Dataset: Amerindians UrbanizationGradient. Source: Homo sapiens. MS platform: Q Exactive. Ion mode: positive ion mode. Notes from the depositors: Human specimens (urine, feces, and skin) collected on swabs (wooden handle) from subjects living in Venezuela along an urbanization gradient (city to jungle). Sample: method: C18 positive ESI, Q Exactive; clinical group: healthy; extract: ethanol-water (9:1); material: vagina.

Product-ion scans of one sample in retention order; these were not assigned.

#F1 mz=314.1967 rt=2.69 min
81.0702|561 95.0493|559 97.0649|529 99.0443|1000 107.0856|610 109.0650|766 121.0649|506 123.0805|617 125.0597|843 125.0963|465 127.0754|482 127.1118|540 151.0392|787 151.0755|734 163.1120|458 191.1070|474 209.1169|557 251.1284|455 269.1383|725 277.1792|570 279.1586|493 314.1994|790

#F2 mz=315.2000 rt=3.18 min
69.0703|339 79.0544|260 81.0701|632 85.0650|288 93.0699|415 95.0855|471 97.0647|337 99.0441|614 105.0699|341 107.0857|376 109.0648|452 111.0806|296 123.0805|456 125.0960|404 145.1013|327 149.0961|328 153.1276|325 173.0964|256 185.0964|265 213.1277|450 297.1836|591 315.1977|1000

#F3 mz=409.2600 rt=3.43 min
85.0649|161 93.0699|110 95.0493|113 95.0856|120 97.0647|94 99.0440|170 107.0856|144 109.0648|144 109.1012|108 112.0868|102 121.0649|97 121.1011|101 123.0807|134 125.0961|184 135.0803|96 149.0965|119 151.1118|109 153.0909|95 155.1068|128 165.0913|117 205.1224|98 409.2574|1000

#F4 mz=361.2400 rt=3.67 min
81.0701|700 93.0700|685 95.0856|1000 99.0442|715 99.0805|418 105.0700|413 107.0857|812 109.0650|569 109.1014|443 111.0807|596 119.0859|411 121.1012|694 123.0806|447 125.0601|534 125.0963|596 133.1011|553 135.0803|606 137.0959|465 149.0965|480 209.1174|437 307.1897|479 343.2273|446

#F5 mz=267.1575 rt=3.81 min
81.0701|71 85.0650|58 93.0700|81 95.0856|91 97.0648|45 99.0443|58 107.0857|83 109.1014|49 111.0803|51 119.0857|49 121.1012|88 123.0806|70 133.1011|55 147.1169|61 149.0965|52 191.1068|56 207.1372|51 209.1174|109 231.1382|59 249.1479|108 249.1850|101 267.1565|1000

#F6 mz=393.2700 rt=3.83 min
71.0495|581 81.0701|476 85.0650|461 93.0699|504 95.0856|689 99.0442|812 107.0855|629 109.0649|699 109.1015|547 111.0805|552 119.0853|469 121.1011|559 123.0804|592 125.0961|982 127.1117|643 149.0234|1000 149.0963|501 150.0268|629 153.0909|450 155.1065|487 163.1116|450 205.1217|493

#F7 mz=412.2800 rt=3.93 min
81.0702|489 83.0858|491 85.0651|400 89.0599|598 93.0700|508 95.0492|380 95.0856|558 99.0441|746 107.0856|619 109.0650|474 109.1013|453 121.1010|399 123.0805|621 125.0963|693 127.0756|476 133.0863|396 149.0961|373 155.1073|392 161.0963|516 183.1020|602 189.0914|1000 209.1166|396

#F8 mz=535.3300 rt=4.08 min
69.0340|58 93.0699|50 95.0493|30 99.0442|62 107.0856|77 109.0649|33 111.0806|66 121.1016|68 123.0808|69 125.0964|81 149.0964|66 165.0900|31 251.1259|35 291.1563|35 309.1670|77 333.2051|53 335.1833|65 393.2260|65 419.2416|69 447.3453|31 477.2842|34 535.3288|1000

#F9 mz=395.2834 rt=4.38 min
71.0496|461 93.0699|565 95.0854|639 99.0444|720 99.0803|532 107.0856|806 109.0648|571 121.1012|719 123.0806|475 125.0596|423 125.0962|1000 127.1117|929 133.1012|624 147.1173|458 149.0964|506 155.1069|647 163.1119|508 165.1277|435 189.1280|443 209.1180|455 209.1541|460 359.2592|416

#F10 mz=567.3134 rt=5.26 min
57.0705|114 67.0545|59 81.0700|87 83.0859|100 93.0700|86 95.0857|100 97.1013|101 104.1072|60 107.0857|84 109.1015|85 111.0806|88 125.0963|127 127.1119|71 133.1008|55 189.1125|65 197.0784|102 211.0947|128 227.1275|96 379.2107|143 393.2266|127 423.1977|91 567.3121|1000

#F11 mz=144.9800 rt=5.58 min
62.9295|151 103.9556|101 121.9662|1000 144.9823|74

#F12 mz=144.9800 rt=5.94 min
62.9295|151 103.9557|107 121.9662|1000 144.9823|70

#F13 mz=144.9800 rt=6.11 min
62.9295|166 103.9556|111 121.9662|1000 144.9822|69

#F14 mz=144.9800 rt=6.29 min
62.9295|170 103.9556|112 121.9662|1000 144.9822|69

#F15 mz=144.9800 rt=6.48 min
62.9295|159 103.9556|119 121.9662|1000 144.9822|68

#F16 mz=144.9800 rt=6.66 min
62.9295|151 103.9556|114 121.9662|1000 144.9822|63

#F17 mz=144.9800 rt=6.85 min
62.9295|156 103.9556|133 121.9662|1000 144.9822|58

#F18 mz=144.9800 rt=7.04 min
62.9295|159 103.9556|131 121.9662|1000 144.9823|61

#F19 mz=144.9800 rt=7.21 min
62.9295|155 103.9556|131 121.9662|1000 144.9822|60

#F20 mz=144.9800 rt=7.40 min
62.9295|162 103.9556|159 121.9662|1000 144.9822|57
